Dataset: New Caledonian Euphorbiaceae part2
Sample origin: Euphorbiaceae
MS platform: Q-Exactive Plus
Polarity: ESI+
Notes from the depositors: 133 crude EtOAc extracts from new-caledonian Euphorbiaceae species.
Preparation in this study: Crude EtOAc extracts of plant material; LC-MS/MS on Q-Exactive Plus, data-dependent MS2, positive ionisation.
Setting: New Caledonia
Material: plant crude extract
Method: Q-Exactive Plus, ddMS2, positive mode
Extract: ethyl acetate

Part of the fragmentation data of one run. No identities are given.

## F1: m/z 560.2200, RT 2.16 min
(137.059,180)  (175.076,53)  (219.102,122)  (367.113,143)  (368.070,40)  (369.043,50)  (382.050,45)  (383.055,41)  (413.156,176)  (414.157,64)  (433.091,36)  (560.217,999)

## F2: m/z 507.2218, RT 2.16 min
(65.040,267)  (71.050,48)  (71.932,40)  (85.029,59)  (137.060,49)  (175.075,41)  (189.091,228)  (201.092,53)  (219.102,999)  (220.105,43)  (279.101,76)  (325.145,45)

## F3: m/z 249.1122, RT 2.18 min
(129.070,236)  (131.086,332)  (143.086,105)  (145.065,97)  (157.065,161)  (159.080,840)  (161.096,238)  (171.080,166)  (187.075,536)  (189.091,302)  (204.078,377)  (216.078,131)  (231.101,231)  (249.112,999)

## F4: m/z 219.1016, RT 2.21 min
(129.070,159)  (131.085,305)  (141.070,152)  (157.065,169)  (158.073,81)  (159.080,310)  (169.064,127)  (174.067,455)  (175.075,112)  (186.067,116)  (189.091,999)  (190.094,70)  (201.091,407)  (219.101,433)

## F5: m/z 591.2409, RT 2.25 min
(64.034,150)  (64.038,120)  (81.001,17)  (139.040,25)  (169.886,19)  (189.052,71)  (238.824,17)  (257.101,75)  (369.060,19)  (445.182,122)  (573.361,330)  (574.368,23)  (576.219,24)  (591.242,999)

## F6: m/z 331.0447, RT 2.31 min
(114.092,50)  (271.023,158)  (299.018,999)  (300.023,86)  (316.021,518)  (331.045,502)

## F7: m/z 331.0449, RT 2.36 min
(271.024,167)  (299.018,999)  (300.023,90)  (316.021,520)  (331.045,577)

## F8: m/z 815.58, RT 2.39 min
(64.109,21)  (64.113,14)  (815.581,999)

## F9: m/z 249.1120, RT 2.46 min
(129.070,193)  (131.086,360)  (143.086,109)  (157.065,170)  (159.080,774)  (161.096,235)  (170.072,90)  (171.080,161)  (187.075,559)  (189.091,298)  (204.078,353)  (216.078,122)  (231.101,238)  (249.112,999)

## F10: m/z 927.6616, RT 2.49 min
(927.661,999)

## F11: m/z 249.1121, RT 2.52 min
(129.070,220)  (131.086,361)  (143.086,96)  (157.065,164)  (159.080,762)  (161.096,255)  (171.080,165)  (187.075,560)  (189.091,314)  (199.075,98)  (204.078,385)  (216.078,108)  (231.101,218)  (249.112,999)

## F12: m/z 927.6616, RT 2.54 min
(927.661,999)

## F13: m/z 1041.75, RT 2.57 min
(1040.745,886)  (1041.748,999)

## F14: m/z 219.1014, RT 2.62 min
(129.070,145)  (131.086,248)  (134.956,165)  (141.070,194)  (157.011,138)  (157.064,205)  (159.006,261)  (159.081,287)  (174.067,471)  (175.075,128)  (189.091,999)  (192.962,127)  (201.091,400)  (219.101,437)

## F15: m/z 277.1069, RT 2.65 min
(129.070,48)  (143.085,95)  (159.080,73)  (170.072,448)  (171.080,204)  (173.096,51)  (187.075,87)  (198.067,190)  (199.075,140)  (203.070,76)  (216.078,380)  (231.101,674)  (262.082,74)  (277.107,999)

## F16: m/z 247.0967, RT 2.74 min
(58.066,110)  (72.081,80)  (81.070,67)  (141.070,178)  (168.917,92)  (169.065,174)  (170.072,76)  (186.067,222)  (186.927,170)  (189.091,74)  (201.091,999)  (202.094,94)  (224.926,95)  (247.096,452)

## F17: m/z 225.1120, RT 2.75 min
(57.071,110)  (85.065,63)  (137.012,67)  (137.060,121)  (141.054,47)  (153.054,215)  (165.006,235)  (165.054,380)  (167.070,55)  (169.049,999)  (179.106,72)  (183.065,95)  (207.101,199)  (225.112,477)

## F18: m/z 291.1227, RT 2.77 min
(131.086,66)  (159.080,204)  (170.072,198)  (171.080,137)  (187.075,274)  (189.091,150)  (198.067,90)  (199.075,97)  (204.078,108)  (216.078,257)  (231.101,706)  (249.112,999)  (250.115,77)  (291.122,368)

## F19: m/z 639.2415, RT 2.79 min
(114.091,95)  (205.047,186)  (234.086,260)  (363.119,88)  (379.114,112)  (382.138,264)  (383.145,92)  (394.138,279)  (397.124,276)  (411.141,104)  (412.149,999)  (413.154,110)  (425.157,90)  (639.242,273)

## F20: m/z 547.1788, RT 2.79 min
(114.091,74)  (121.065,212)  (143.047,196)  (203.053,49)  (233.042,115)  (265.067,90)  (311.089,96)  (353.099,623)  (354.103,53)  (367.114,46)  (385.125,999)  (386.128,82)  (547.180,77)

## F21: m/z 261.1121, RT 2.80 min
(141.070,79)  (157.065,51)  (159.080,124)  (169.065,101)  (170.072,52)  (174.068,72)  (186.067,148)  (189.091,442)  (191.107,48)  (201.091,999)  (202.094,64)  (219.101,581)  (220.105,42)  (261.109,89)

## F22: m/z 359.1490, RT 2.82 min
(114.091,180)  (121.029,343)  (181.049,288)  (240.078,330)  (253.086,999)  (253.122,348)  (281.081,178)  (281.117,218)  (283.095,296)  (284.103,193)  (299.127,382)  (313.106,822)  (313.143,501)  (327.122,435)

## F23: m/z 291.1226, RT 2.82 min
(65.950,86)  (123.044,103)  (139.039,291)  (159.080,214)  (170.072,127)  (171.080,140)  (187.075,324)  (189.091,131)  (198.068,108)  (204.078,114)  (216.078,277)  (231.101,685)  (249.112,999)  (291.123,365)

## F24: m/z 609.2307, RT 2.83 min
(114.091,93)  (167.070,127)  (234.086,123)  (379.115,104)  (382.138,297)  (383.143,103)  (394.139,312)  (395.140,103)  (397.125,257)  (398.129,138)  (411.140,94)  (412.149,999)  (413.152,271)  (609.231,153)

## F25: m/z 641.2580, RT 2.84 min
(114.091,57)  (189.052,999)  (203.067,480)  (204.074,52)  (217.083,334)  (233.078,50)  (234.086,92)  (399.140,115)  (413.156,94)  (414.165,301)  (427.172,50)  (429.151,45)  (443.166,154)  (641.253,140)

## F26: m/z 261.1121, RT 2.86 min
(141.070,98)  (157.065,53)  (159.081,108)  (169.064,115)  (170.072,57)  (174.067,87)  (186.067,142)  (189.091,423)  (191.106,44)  (201.091,999)  (202.094,78)  (219.101,578)  (220.104,42)  (261.109,80)

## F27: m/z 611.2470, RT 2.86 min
(114.091,108)  (189.052,999)  (203.068,508)  (204.075,100)  (217.083,382)  (383.144,87)  (399.141,179)  (413.154,194)  (414.164,403)  (415.168,101)  (611.244,183)

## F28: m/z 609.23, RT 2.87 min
(114.091,442)  (159.042,679)  (189.052,111)  (205.047,146)  (234.086,139)  (287.976,94)  (397.124,230)  (412.148,999)  (413.147,105)  (609.222,192)

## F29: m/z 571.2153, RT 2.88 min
(53.021,219)  (114.091,999)  (137.059,456)  (196.960,270)  (544.658,281)  (571.211,436)

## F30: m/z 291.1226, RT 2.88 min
(139.039,87)  (159.080,197)  (161.096,79)  (170.072,170)  (171.080,150)  (187.075,251)  (189.091,113)  (198.067,87)  (199.075,88)  (204.078,100)  (216.078,270)  (231.101,670)  (249.112,999)  (291.123,316)

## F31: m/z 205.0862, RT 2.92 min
(84.960,62)  (115.055,118)  (117.070,452)  (145.065,999)  (146.068,52)  (155.060,197)  (161.060,64)  (173.060,589)  (190.062,128)  (205.086,64)

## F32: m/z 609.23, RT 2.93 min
(64.050,222)  (114.092,115)  (363.120,77)  (367.115,80)  (379.115,77)  (381.130,64)  (382.138,280)  (383.143,80)  (394.139,342)  (397.126,340)  (411.141,79)  (412.149,999)  (413.150,107)  (609.231,156)

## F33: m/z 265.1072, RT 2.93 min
(117.070,117)  (142.950,83)  (145.065,525)  (159.081,64)  (167.070,64)  (173.060,999)  (187.075,82)  (190.062,253)  (203.070,129)  (205.086,332)  (217.086,524)

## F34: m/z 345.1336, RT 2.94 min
(98.097,275)  (111.044,239)  (114.091,229)  (139.039,261)  (188.083,193)  (239.070,247)  (239.106,216)  (267.102,414)  (268.073,314)  (269.080,263)  (284.104,213)  (299.092,999)  (313.033,214)  (330.037,301)

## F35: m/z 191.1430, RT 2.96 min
(61.011,202)  (107.086,248)  (109.065,201)  (109.101,773)  (121.101,251)  (123.080,152)  (131.085,392)  (133.101,212)  (135.080,846)  (145.101,148)  (149.096,151)  (150.951,148)  (173.132,579)  (191.143,999)

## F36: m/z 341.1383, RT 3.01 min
(114.091,514)  (137.060,999)  (175.075,202)  (187.075,263)  (189.091,205)  (211.076,183)  (231.080,189)  (239.069,235)  (263.106,315)  (270.088,384)  (271.096,428)  (279.100,194)  (291.101,739)  (323.126,181)

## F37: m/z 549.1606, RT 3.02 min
(153.018,425)  (235.097,42)  (247.096,384)  (259.096,129)  (273.112,162)  (277.106,999)  (278.109,87)  (287.127,232)  (297.111,77)  (301.106,264)  (315.122,60)  (325.107,229)  (343.117,428)  (344.120,44)

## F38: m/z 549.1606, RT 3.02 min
(153.018,479)  (247.096,389)  (248.101,99)  (259.096,129)  (273.111,141)  (277.107,999)  (278.110,241)  (287.127,243)  (288.131,67)  (297.112,78)  (301.106,236)  (325.106,177)  (343.117,339)  (344.121,108)

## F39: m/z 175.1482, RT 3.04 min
(69.070,49)  (81.070,442)  (93.070,93)  (95.086,233)  (105.070,290)  (106.992,61)  (107.086,156)  (119.086,546)  (125.003,103)  (133.101,416)  (134.955,53)  (147.117,110)  (160.052,38)  (175.148,999)

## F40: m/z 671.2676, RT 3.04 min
(189.052,650)  (205.047,101)  (216.076,79)  (232.071,96)  (233.078,950)  (234.087,581)  (247.093,640)  (323.355,63)  (429.153,454)  (443.167,999)  (444.171,121)  (457.182,82)  (459.163,72)  (577.896,60)

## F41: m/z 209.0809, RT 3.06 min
(55.019,144)  (91.055,225)  (93.034,337)  (93.070,152)  (106.041,617)  (121.065,763)  (125.060,240)  (149.059,999)  (153.091,206)  (177.054,245)  (181.085,145)  (185.927,165)  (186.927,150)  (203.938,413)

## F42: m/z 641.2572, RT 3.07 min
(64.052,72)  (64.056,292)  (114.092,94)  (189.052,571)  (232.070,50)  (233.078,953)  (234.086,396)  (247.093,619)  (399.141,342)  (413.156,999)  (414.158,89)  (429.151,165)  (444.174,248)  (641.251,103)

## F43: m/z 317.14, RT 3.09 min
(137.060,71)  (215.070,733)  (227.107,68)  (233.080,315)  (235.110,103)  (239.106,432)  (242.093,475)  (253.121,241)  (257.117,799)  (271.132,156)  (281.117,667)  (284.103,65)  (299.094,80)  (299.127,999)

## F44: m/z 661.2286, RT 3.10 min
(123.044,256)  (137.060,93)  (139.039,152)  (147.044,111)  (151.039,999)  (165.055,109)  (167.070,162)  (177.091,97)  (181.049,246)  (205.086,227)  (285.076,88)  (303.085,419)  (309.112,92)  (359.148,136)

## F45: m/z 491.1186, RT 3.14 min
(71.050,63)  (85.029,71)  (313.034,228)  (314.040,73)  (330.036,196)  (345.060,999)  (346.063,100)

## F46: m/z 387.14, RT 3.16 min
(114.092,47)  (131.049,81)  (137.060,999)  (151.039,179)  (163.075,46)  (167.070,162)  (173.060,75)  (181.049,281)  (191.070,205)

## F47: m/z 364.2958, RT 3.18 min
(60.056,999)  (72.056,65)  (79.055,58)  (81.070,69)  (93.070,375)  (95.086,65)  (97.065,65)  (107.086,334)  (109.101,98)  (135.117,102)  (212.175,220)  (364.293,99)

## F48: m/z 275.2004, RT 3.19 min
(67.055,386)  (69.070,386)  (81.070,603)  (91.055,409)  (93.070,439)  (95.086,572)  (105.070,809)  (107.086,367)  (119.086,945)  (131.085,364)  (133.101,999)  (145.101,342)  (147.116,646)  (275.200,963)

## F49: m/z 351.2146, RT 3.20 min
(79.022,102)  (114.091,103)  (175.078,46)  (185.942,46)  (228.930,61)  (263.898,50)  (273.925,208)  (333.201,63)  (348.049,47)  (351.214,999)

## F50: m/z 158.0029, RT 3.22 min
(55.935,203)  (78.997,190)  (90.948,42)  (97.008,316)  (106.992,946)  (115.964,104)  (125.002,999)  (128.951,243)  (135.945,118)  (146.961,78)  (153.956,41)

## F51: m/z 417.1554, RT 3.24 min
(64.075,553)  (98.097,138)  (114.091,49)  (123.044,49)  (145.065,59)  (163.075,51)  (167.070,999)  (173.060,284)  (175.076,44)  (181.049,692)  (182.153,67)  (191.070,248)  (233.079,52)  (417.155,738)

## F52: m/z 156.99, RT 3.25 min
(53.940,72)  (61.011,54)  (72.938,40)  (74.938,209)  (78.997,166)  (92.948,65)  (97.008,307)  (106.992,854)  (115.964,751)  (116.005,41)  (125.002,999)  (126.955,93)  (133.950,44)  (133.974,119)

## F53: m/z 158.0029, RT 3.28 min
(55.935,195)  (74.938,46)  (78.997,192)  (90.948,47)  (97.008,323)  (106.992,962)  (115.964,101)  (117.959,44)  (125.002,999)  (128.951,222)  (135.945,117)  (146.961,67)

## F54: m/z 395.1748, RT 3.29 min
(98.097,999)  (182.154,169)  (311.116,561)

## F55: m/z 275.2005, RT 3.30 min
(67.055,320)  (81.070,368)  (91.054,433)  (93.070,384)  (95.086,415)  (105.070,999)  (107.086,380)  (119.086,701)  (121.101,274)  (133.101,967)  (145.101,318)  (147.116,770)  (159.116,289)  (275.200,972)

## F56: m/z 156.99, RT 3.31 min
(53.940,65)  (61.011,47)  (74.938,220)  (78.997,162)  (92.948,89)  (97.008,314)  (106.992,849)  (115.964,719)  (125.002,999)  (126.955,89)  (133.974,134)

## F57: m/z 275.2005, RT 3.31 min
(67.055,310)  (79.055,243)  (81.070,382)  (91.055,431)  (93.070,311)  (95.086,297)  (105.070,752)  (107.086,358)  (119.086,621)  (131.086,246)  (133.101,999)  (145.101,248)  (147.117,606)  (275.200,663)

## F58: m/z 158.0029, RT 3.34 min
(55.935,194)  (74.938,45)  (78.997,191)  (90.948,41)  (97.008,304)  (106.992,990)  (115.964,103)  (117.960,43)  (125.003,999)  (128.951,225)  (135.945,111)  (146.961,64)  (153.956,43)

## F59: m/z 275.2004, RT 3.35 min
(79.055,215)  (81.070,387)  (91.055,416)  (93.070,328)  (95.086,263)  (105.070,695)  (107.086,318)  (119.086,615)  (121.101,219)  (131.085,260)  (133.101,999)  (145.101,270)  (147.117,570)  (275.200,700)

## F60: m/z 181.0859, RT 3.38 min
(61.011,27)  (83.050,94)  (84.960,35)  (93.070,52)  (95.086,26)  (121.065,102)  (125.096,30)  (135.080,45)  (149.060,47)  (153.091,91)  (157.011,56)  (163.075,100)  (174.985,50)  (181.086,999)

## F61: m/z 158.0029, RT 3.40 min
(55.935,181)  (74.938,46)  (78.997,195)  (97.008,297)  (106.992,999)  (115.964,114)  (117.960,48)  (125.002,951)  (128.951,213)  (135.945,109)  (146.961,57)

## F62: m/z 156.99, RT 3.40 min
(53.940,52)  (61.011,47)  (74.938,248)  (78.997,160)  (92.948,72)  (97.008,314)  (106.992,848)  (115.964,743)  (125.003,999)  (126.955,79)  (133.974,126)

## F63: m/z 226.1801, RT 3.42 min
(55.055,250)  (57.071,206)  (69.070,365)  (81.070,696)  (83.086,691)  (93.070,211)  (95.086,545)  (97.102,496)  (107.086,415)  (111.081,193)  (121.101,394)  (163.148,602)  (180.175,999)  (226.180,297)

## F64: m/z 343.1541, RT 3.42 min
(84.960,276)  (137.060,78)  (161.060,999)  (163.076,76)  (175.075,295)  (231.138,181)  (261.091,68)  (265.086,293)  (265.123,74)  (283.049,142)  (283.132,63)  (293.117,273)  (297.112,182)  (311.128,325)

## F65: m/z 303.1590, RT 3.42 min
(93.070,110)  (95.086,120)  (107.086,108)  (109.101,383)  (121.101,109)  (123.044,101)  (135.117,145)  (147.117,122)  (151.039,963)  (151.112,252)  (159.080,122)  (177.091,248)  (191.070,155)  (303.159,999)

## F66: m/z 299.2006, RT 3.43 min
(95.086,391)  (105.070,110)  (109.101,123)  (147.080,292)  (161.096,306)  (173.096,404)  (185.096,306)  (187.111,292)  (197.096,999)  (199.111,437)  (211.112,588)  (225.127,223)  (281.190,800)  (299.200,603)

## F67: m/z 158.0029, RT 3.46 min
(55.935,189)  (74.938,42)  (78.997,187)  (90.948,45)  (97.008,327)  (106.992,999)  (115.964,104)  (117.960,42)  (125.002,998)  (128.951,224)  (135.945,116)  (146.961,68)  (153.956,43)

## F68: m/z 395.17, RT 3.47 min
(63.912,106)  (63.916,49)  (98.097,999)  (182.154,160)  (311.117,462)

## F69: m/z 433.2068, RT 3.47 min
(55.055,59)  (83.050,81)  (111.044,236)  (127.075,84)  (155.070,999)  (156.073,43)  (173.081,201)  (217.107,70)

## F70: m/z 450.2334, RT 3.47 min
(63.913,152)  (111.044,138)  (155.070,999)  (156.074,44)  (173.081,239)  (217.107,174)

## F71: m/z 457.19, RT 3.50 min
(58.964,41)  (58.975,47)  (63.891,140)  (63.894,684)  (146.163,41)  (165.090,326)  (167.039,46)  (310.861,41)  (457.194,999)

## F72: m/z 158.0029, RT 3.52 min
(55.935,181)  (74.938,44)  (78.997,200)  (90.948,46)  (97.008,292)  (106.992,971)  (115.964,113)  (117.959,49)  (125.002,999)  (128.951,233)  (135.945,118)  (146.961,66)

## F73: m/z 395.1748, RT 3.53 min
(98.097,999)  (182.153,165)  (311.117,563)  (312.118,47)

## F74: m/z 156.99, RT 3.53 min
(53.940,67)  (61.011,49)  (74.938,243)  (78.997,159)  (92.948,80)  (97.008,309)  (106.992,895)  (115.964,743)  (125.002,999)  (126.955,88)  (133.950,43)  (133.974,138)

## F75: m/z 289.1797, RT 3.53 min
(65.012,172)  (81.070,184)  (95.086,182)  (105.070,96)  (107.085,182)  (121.101,152)  (123.117,202)  (135.117,153)  (137.060,999)  (159.116,147)  (163.075,358)  (165.127,795)  (203.106,842)  (289.178,94)

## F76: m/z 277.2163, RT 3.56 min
(55.055,252)  (67.055,500)  (69.070,293)  (79.055,426)  (81.070,656)  (93.070,999)  (95.086,530)  (107.086,636)  (109.101,304)  (121.101,483)  (133.101,274)  (135.117,390)  (147.117,272)  (277.216,532)

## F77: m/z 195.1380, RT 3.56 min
(67.055,572)  (79.055,331)  (81.070,999)  (90.948,274)  (91.055,396)  (93.070,777)  (95.086,508)  (107.086,429)  (118.925,442)  (133.101,595)  (135.117,736)  (149.132,275)  (166.995,347)  (185.005,300)

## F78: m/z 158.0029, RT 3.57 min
(55.935,187)  (74.938,45)  (78.997,187)  (97.008,305)  (106.992,999)  (115.964,110)  (117.960,49)  (125.003,961)  (128.951,237)  (135.945,107)  (146.961,52)

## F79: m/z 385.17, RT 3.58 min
(181.050,77)  (201.036,161)  (229.052,567)  (237.057,135)  (239.073,78)  (241.052,140)  (245.047,616)  (249.057,161)  (255.068,191)  (257.084,197)  (265.052,171)  (267.068,999)  (285.078,518)  (349.146,261)

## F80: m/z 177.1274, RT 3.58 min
(79.055,111)  (81.070,177)  (91.055,111)  (93.070,295)  (107.086,117)  (117.070,120)  (121.101,102)  (128.951,98)  (131.086,150)  (133.101,237)  (135.117,97)  (149.132,152)  (159.117,342)  (177.127,999)

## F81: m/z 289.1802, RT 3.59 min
(81.070,170)  (95.086,173)  (147.080,566)  (159.080,250)  (161.096,999)  (171.080,318)  (173.096,258)  (185.096,269)  (186.100,196)  (187.112,684)  (197.096,238)  (211.111,315)  (225.127,159)  (253.158,343)

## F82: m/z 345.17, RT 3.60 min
(163.075,266)  (215.106,167)  (216.114,83)  (229.086,70)  (229.122,212)  (243.102,97)  (255.101,80)  (257.117,597)  (285.041,102)  (313.034,999)  (314.040,150)  (315.014,97)  (330.036,884)  (331.041,101)

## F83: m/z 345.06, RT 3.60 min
(163.075,217)  (215.107,135)  (216.114,82)  (229.122,257)  (257.117,539)  (257.153,83)  (285.038,97)  (313.034,999)  (314.038,105)  (315.013,90)  (329.029,65)  (330.036,841)  (331.040,85)  (345.060,766)

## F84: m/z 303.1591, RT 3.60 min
(81.070,85)  (121.101,145)  (151.039,175)  (173.096,228)  (198.104,562)  (199.112,196)  (214.098,250)  (215.107,338)  (239.142,465)  (243.137,500)  (257.153,999)  (267.138,636)  (285.148,411)  (303.159,300)

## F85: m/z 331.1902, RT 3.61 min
(109.101,88)  (121.065,67)  (125.096,117)  (135.080,201)  (137.096,51)  (163.075,999)  (163.111,122)  (177.091,201)  (181.122,65)  (189.091,55)  (295.169,64)  (313.180,73)

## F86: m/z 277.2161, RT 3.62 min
(67.055,498)  (69.070,306)  (79.055,610)  (81.070,736)  (93.070,999)  (95.086,476)  (107.086,572)  (109.101,300)  (119.086,264)  (121.101,386)  (135.117,380)  (147.117,238)  (149.132,312)  (277.216,725)

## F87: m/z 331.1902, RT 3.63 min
(69.070,65)  (109.101,115)  (121.065,122)  (125.096,122)  (135.080,192)  (163.075,999)  (163.112,140)  (164.078,171)  (173.096,78)  (177.091,245)  (181.122,63)  (271.170,76)  (285.853,78)  (313.180,64)

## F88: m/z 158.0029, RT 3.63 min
(55.935,179)  (74.938,51)  (78.997,191)  (97.008,302)  (106.992,954)  (115.964,129)  (117.960,57)  (125.003,999)  (128.951,216)  (135.945,112)  (146.961,64)

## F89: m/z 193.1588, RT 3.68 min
(81.070,124)  (93.070,249)  (95.086,241)  (105.070,174)  (107.086,321)  (109.101,179)  (119.086,349)  (121.101,235)  (123.080,140)  (133.101,506)  (135.117,999)  (137.096,237)  (175.148,787)  (193.158,746)

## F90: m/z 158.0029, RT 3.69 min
(55.935,170)  (74.938,46)  (78.998,206)  (97.008,303)  (106.992,999)  (115.964,123)  (117.960,54)  (125.003,962)  (128.951,203)  (135.945,110)  (146.961,59)

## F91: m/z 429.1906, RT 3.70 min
(121.102,66)  (123.044,976)  (139.039,68)  (147.044,298)  (163.076,58)  (163.112,71)  (165.055,315)  (165.091,74)  (177.055,162)  (207.065,69)  (233.117,999)  (245.117,62)  (259.133,61)  (385.163,77)
